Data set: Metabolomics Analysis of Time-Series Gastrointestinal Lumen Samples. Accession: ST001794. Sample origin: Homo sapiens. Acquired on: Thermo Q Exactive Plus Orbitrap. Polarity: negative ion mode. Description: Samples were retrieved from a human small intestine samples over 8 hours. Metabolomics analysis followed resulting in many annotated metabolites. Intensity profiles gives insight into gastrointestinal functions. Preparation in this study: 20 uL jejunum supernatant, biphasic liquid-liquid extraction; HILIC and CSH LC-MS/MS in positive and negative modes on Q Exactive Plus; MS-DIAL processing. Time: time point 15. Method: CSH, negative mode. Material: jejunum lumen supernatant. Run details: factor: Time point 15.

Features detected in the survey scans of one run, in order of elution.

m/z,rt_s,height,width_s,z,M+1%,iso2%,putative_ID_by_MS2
127.000,361,1.0e6,8,-,-,-,
212.133,363,1.3e6,4,-,-,-,
212.127,365,1.1e6,6,-,-,-,
212.018,366,1.4e6,13,-,-,-,
141.015,368,8.5e6,7,-,-,-,
212.015,375,1.4e6,2,1,12,-,
158.974,376,1.6e6,190,-,-,-,
212.015,377,1.4e6,2,-,-,-,
127.000,377,1.0e6,2,-,-,-,
718.538,379,8.4e6,4,1,43,11,C39H78NO8P [M-H]-
546.544,382,1.9e6,4,1,41,8,
141.015,383,8.9e6,12,-,-,-,
212.128,384,1.2e6,5,-,-,-,
141.015,385,8.5e6,2,-,-,-,
212.018,385,1.4e6,4,-,-,-,
212.133,387,1.1e6,3,1,11,-,
141.015,388,8.9e6,3,-,-,-,
653.490,390,1.6e6,4,1,45,35,
677.535,391,2.6e6,4,1,53,12,
141.015,391,9.5e6,6,-,-,-,
212.016,395,1.4e6,5,1,10,-,
141.015,396,9.3e6,2,-,-,-,
158.974,397,1.7e6,25,-,-,-,
141.015,398,1.0e7,2,-,-,-,
127.000,398,1.1e6,10,-,-,-,
127.000,400,9.9e5,2,-,-,-,
141.015,400,9.1e6,2,-,-,-,
423.420,401,1.5e6,4,1,27,4,
141.015,403,9.3e6,2,-,-,-,
212.127,403,1.2e6,3,-,-,-,
141.015,404,9.6e6,2,-,-,-,
212.017,404,1.4e6,3,-,-,-,
212.130,409,1.5e6,17,-,-,-,
141.015,410,9.9e6,2,-,-,-,
212.021,410,1.0e6,3,-,-,-,
529.461,412,4.6e7,4,1,37,8,
141.015,412,1.1e7,4,-,-,-,
565.438,412,2.8e6,5,1,40,32,
127.000,412,1.2e6,6,-,-,-,
212.128,414,1.4e6,4,-,-,-,
127.000,415,1.1e6,4,-,-,-,
212.020,418,1.3e6,8,-,-,-,
658.566,418,1.8e6,5,1,37,11,
653.535,418,1.0e6,4,1,48,12,
212.015,419,1.4e6,4,-,-,-,
127.000,419,1.2e6,4,-,-,-,
655.506,422,3.8e6,5,1,39,39,
665.535,423,2.3e6,4,1,46,13,
679.550,424,1.1e7,4,1,48,12,
212.131,424,1.5e6,15,1,10,-,
141.015,425,1.4e7,10,-,-,-,
505.374,425,4.3e6,7,1,36,9,
377.272,425,3.2e6,7,1,22,-,
463.327,425,2.4e6,7,1,30,7,
127.000,425,1.5e6,10,-,-,-,
283.263,425,1.3e6,7,1,20,-,
212.020,425,1.1e6,6,-,-,-,
212.014,428,1.1e6,5,-,-,-,
527.445,428,2.4e6,5,1,43,7,C35H59O3-
141.015,432,1.2e7,5,-,-,-,
141.015,434,1.2e7,2,-,-,-,
212.020,434,1.2e6,8,1,9,-,
141.015,436,1.2e7,3,-,-,-,
141.015,438,1.2e7,2,-,-,-,
127.000,438,1.6e6,7,-,-,-,
212.133,439,1.3e6,6,1,11,-,
141.015,439,1.2e7,4,-,-,-,
127.000,442,1.4e6,3,1,4,-,
212.129,443,1.4e6,7,-,-,-,
141.015,444,1.3e7,3,-,-,-,
127.000,445,1.5e6,3,-,-,-,
127.000,448,1.6e6,5,-,-,-,
212.133,448,1.1e6,2,-,-,-,
141.015,448,1.3e7,5,-,-,-,
862.653,451,1.2e6,3,1,48,28,
212.131,452,1.5e6,7,1,11,-,
127.000,454,1.5e6,3,-,-,-,
141.015,454,1.3e7,2,-,-,-,
212.016,456,1.4e6,7,-,-,-,
141.015,457,1.4e7,3,-,-,-,
141.015,460,1.5e7,3,-,-,-,
212.015,461,1.2e6,3,-,-,-,
141.015,461,1.5e7,4,-,-,-,
141.015,468,1.5e7,4,-,-,-,
127.000,468,1.9e6,16,-,-,-,
212.131,469,1.5e6,27,1,11,-,
141.015,470,1.5e7,2,-,-,-,
212.127,471,1.0e6,2,-,-,-,
141.015,472,1.6e7,3,-,-,-,
212.133,476,1.1e6,3,-,-,-,
141.015,478,1.6e7,3,-,-,-,
127.000,478,2.1e6,13,-,-,-,
212.019,480,1.5e6,11,1,9,-,
212.020,482,1.0e6,4,-,-,-,
141.015,483,1.7e7,7,-,-,-,
141.015,490,1.7e7,4,-,-,-,
212.131,490,1.5e6,14,-,-,-,
212.014,490,1.1e6,5,-,-,-,
158.974,491,2.0e6,92,1,5,-,
141.015,493,1.8e7,3,-,-,-,
